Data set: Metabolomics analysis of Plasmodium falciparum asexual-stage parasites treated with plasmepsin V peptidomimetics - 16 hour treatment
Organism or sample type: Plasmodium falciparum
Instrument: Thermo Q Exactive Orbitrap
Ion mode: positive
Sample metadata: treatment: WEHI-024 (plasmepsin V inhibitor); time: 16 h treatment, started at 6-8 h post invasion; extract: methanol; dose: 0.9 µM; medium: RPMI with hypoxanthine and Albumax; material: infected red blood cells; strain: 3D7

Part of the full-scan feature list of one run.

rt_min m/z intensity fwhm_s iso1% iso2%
9.98 227.676 1.7e5 7 - -
9.98 676.206 7.3e4 11 - -
10.00 399.123 2.0e5 4 - -
10.00 194.084 1.4e5 8 - -
10.00 235.117 7.9e4 6 - -
10.01 535.016 1.8e5 5 - -
10.03 261.134 1.9e5 7 - -
10.04 702.980 2.0e5 26 - -
10.04 279.159 1.9e5 14 - -
10.04 324.065 1.5e5 16 - -
10.04 146.980 1.3e5 6 - -
10.04 494.997 7.5e4 5 - -
10.06 221.094 7.0e4 5 - -
10.08 472.377 7.5e4 6 - -
10.08 390.036 7.4e4 7 - -
10.09 451.007 1.6e5 25 - -
10.11 239.208 2.4e5 14 - -
10.11 522.170 2.2e5 6 - -
10.12 451.034 3.2e5 28 - -
10.12 390.129 2.6e5 6 - -
10.12 349.766 2.0e5 5 - -
10.12 152.032 1.8e5 9 - -
10.12 214.100 1.7e5 23 - -
10.12 236.073 9.4e4 19 - -
10.12 808.942 8.9e4 10 - -
10.14 391.283 2.1e5 18 - -
10.14 179.106 1.9e5 13 - -
10.14 239.166 1.6e5 6 - -
10.15 261.116 3.1e5 11 - -
10.15 88.075 2.4e5 7 - -
10.15 305.051 1.8e5 30 - -
10.15 261.110 1.8e5 7 - -
10.15 473.177 9.3e4 6 - -
10.17 276.727 3.7e5 6 - -
10.17 223.096 1.9e5 9 - -
10.18 356.279 3.3e5 162 - -
10.18 229.155 2.6e5 4 - -
10.18 239.051 2.5e5 8 - -
10.18 128.949 1.5e5 8 - -
10.18 194.084 1.0e5 7 - -
10.18 114.091 7.4e4 4 - -
10.20 473.016 2.5e5 31 - -
10.20 452.189 8.1e4 5 - -
10.21 212.935 1.1e5 6 - -
10.21 760.269 8.9e4 8 - -
10.23 235.080 2.4e5 18 - -
10.23 340.237 1.3e5 10 - -
10.25 436.146 1.7e5 9 - -
10.26 261.059 3.3e5 19 - -
10.26 221.094 2.7e5 13 - -
10.26 85.028 2.5e5 7 - -
10.26 100.112 2.0e5 8 - -
10.28 239.015 3.0e5 8 - -
10.28 212.084 1.6e5 8 - -
10.28 252.143 9.7e4 12 - -
10.29 216.058 2.6e5 7 - -
10.31 234.133 2.6e5 23 - -
10.31 248.149 1.1e5 11 - -
10.32 88.075 2.7e5 4 - -
10.34 324.064 2.6e5 6 - -
10.34 144.982 2.5e5 5 - -
10.35 349.264 3.9e5 3 - -
10.35 453.844 3.3e5 11 - -
10.35 298.155 1.7e5 14 - -
10.35 710.272 1.4e5 16 - -
10.35 649.115 1.3e5 4 - -
10.37 292.133 1.8e5 6 - -
10.38 131.118 1.6e5 11 - -
10.40 276.727 1.6e5 7 - -
10.43 279.098 1.9e5 11 - -
10.43 243.105 1.8e5 7 - -
10.46 845.339 2.6e5 12 - -
10.46 681.516 2.6e5 10 - -
10.49 113.107 2.3e5 19 - -
10.50 889.305 1.8e5 6 - -
10.52 1065.309 2.7e5 9 - -
10.52 299.137 2.5e5 9 - -
10.53 651.707 2.6e5 6 - -
10.53 857.332 2.5e5 15 - -
10.53 108.376 2.5e5 15 - -
10.53 710.272 2.4e5 12 - -
10.53 911.289 2.2e5 8 - -
10.55 92.044 1.4e5 7 - -
10.58 856.834 3.8e5 10 - -
10.61 302.114 3.9e5 15 - -
10.63 261.059 3.8e5 10 - -
10.63 298.154 3.4e5 3 - -
10.66 372.199 3.7e5 6 - -
10.67 696.536 2.8e5 222 - -
10.69 684.680 2.0e5 5 - -
10.69 451.035 1.7e5 11 - -
10.69 249.156 9.5e4 11 - -
10.70 118.076 3.7e5 6 - -
10.70 411.016 1.9e5 6 - -
10.70 451.007 7.2e4 9 - -
10.72 192.138 1.5e5 43 - -
10.73 166.050 2.8e5 140 - -
10.73 235.165 2.2e5 9 - -
10.73 159.027 5.3e4 7 - -
10.75 148.060 1.4e5 11 - -
